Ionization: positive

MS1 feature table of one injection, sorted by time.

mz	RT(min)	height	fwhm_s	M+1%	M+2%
833.582	7.47	5.4e3	9	-	-
293.224	7.47	3.3e3	3	28	-
482.417	7.47	2.4e3	3	-	-
502.329	7.48	2.9e3	9	36	-
305.246	7.48	1.0e4	4	23	-
480.345	7.48	8.9e3	4	-	-
522.353	7.48	6.6e3	4	-	-
359.242	7.48	2.9e3	19	-	-
578.516	7.48	2.8e3	20	-	-
562.427	7.48	2.8e3	3	-	-
163.098	7.48	2.3e3	29	-	-
125.083	7.49	6.6e3	2	-	-
182.962	7.49	3.4e3	63	-	-
445.329	7.49	3.3e3	3	-	-
384.308	7.49	2.7e3	27	-	-
679.419	7.50	6.4e3	3	-	-
767.406	7.50	4.4e3	2	-	-
378.298	7.50	4.4e3	6	-	-
362.237	7.50	2.7e3	10	-	-
343.286	7.50	1.1e4	19	12	-
217.104	7.50	5.5e3	2	-	-
564.395	7.50	4.4e3	4	-	-
284.910	7.50	2.5e3	5	-	-
111.091	7.50	2.5e3	10	-	-
151.034	7.51	6.3e3	2	-	-
280.098	7.51	5.9e3	14	-	-
310.312	7.51	5.7e3	5	-	-
319.195	7.51	4.4e3	1	-	-
132.055	7.51	3.4e3	1	-	-
100.112	7.51	3.3e3	2	-	-
256.263	7.51	1.6e4	4	17	-
465.442	7.51	3.6e3	3	46	-
437.190	7.51	3.3e3	5	-	-
547.488	7.52	3.6e3	13	-	-
311.253	7.52	3.5e3	2	-	-
258.130	7.52	2.9e3	2	-	-
824.555	7.52	2.8e3	8	-	-
722.508	7.52	7.2e3	15	58	-
867.540	7.52	6.7e3	7	-	-
427.299	7.52	4.8e3	2	-	-
741.529	7.52	3.4e3	8	-	-
403.281	7.53	4.6e3	3	-	-
745.593	7.53	2.4e3	18	-	-
241.124	7.54	1.6e4	3	39	-
381.299	7.54	9.6e3	3	23	-
243.120	7.54	8.4e3	3	30	-
563.817	7.54	6.5e3	2	47	-
229.139	7.54	4.1e3	12	-	-
562.255	7.54	3.8e3	3	-	-
222.113	7.54	3.8e3	3	-	-
607.229	7.54	3.0e3	4	43	-
250.129	7.54	2.6e3	2	46	-
352.177	7.54	1.6e4	3	20	39
311.150	7.54	1.5e4	3	25	37
334.204	7.54	6.8e3	3	18	-
293.182	7.54	4.8e3	3	-	-
242.129	7.54	4.6e3	4	35	-
255.232	7.54	4.4e3	3	-	-
571.262	7.54	4.4e3	4	85	-
311.258	7.54	3.5e3	2	-	-
253.128	7.54	2.7e3	3	-	-
289.254	7.54	2.4e3	2	-	-
601.219	7.54	2.4e3	3	-	-
336.242	7.54	2.3e3	2	-	-
219.210	7.55	1.4e4	3	-	-
385.346	7.55	8.3e3	3	28	-
333.239	7.55	6.9e3	4	-	-
238.222	7.55	6.1e3	4	-	-
318.227	7.55	5.1e3	3	32	-
293.179	7.55	4.8e3	3	-	-
718.572	7.55	2.4e3	3	-	-
735.671	7.56	1.8e4	3	-	-
742.775	7.56	8.7e3	1	-	-
796.541	7.56	8.5e3	3	35	-
755.491	7.56	3.9e3	3	-	-
473.412	7.56	1.8e4	2	-	-
721.185	7.56	1.8e4	3	-	-
159.076	7.56	1.5e4	3	-	-
377.185	7.56	1.2e4	3	44	-
804.398	7.56	9.1e3	3	41	-
753.358	7.56	8.0e3	3	39	44
529.256	7.56	7.9e3	3	30	-
325.138	7.56	7.8e3	3	20	-
703.449	7.56	6.2e3	3	-	-
378.184	7.56	5.5e3	3	45	-
360.210	7.56	5.2e3	3	57	-
490.220	7.56	2.9e3	2	-	-
456.181	7.57	6.0e3	3	-	-
217.107	7.57	3.8e3	3	-	-
757.371	7.57	2.8e3	2	45	-
639.281	7.58	3.2e3	9	-	-
628.536	7.58	3.0e3	42	-	-
603.534	7.58	8.4e3	59	-	-
605.549	7.58	5.8e3	58	-	-
528.463	7.58	2.9e3	3	-	-
757.378	7.58	2.8e3	3	44	-
469.362	7.58	2.8e3	3	-	-
135.116	7.58	2.7e3	4	-	-
717.682	7.59	2.1e4	2	-	-
327.216	7.59	1.9e4	3	29	16
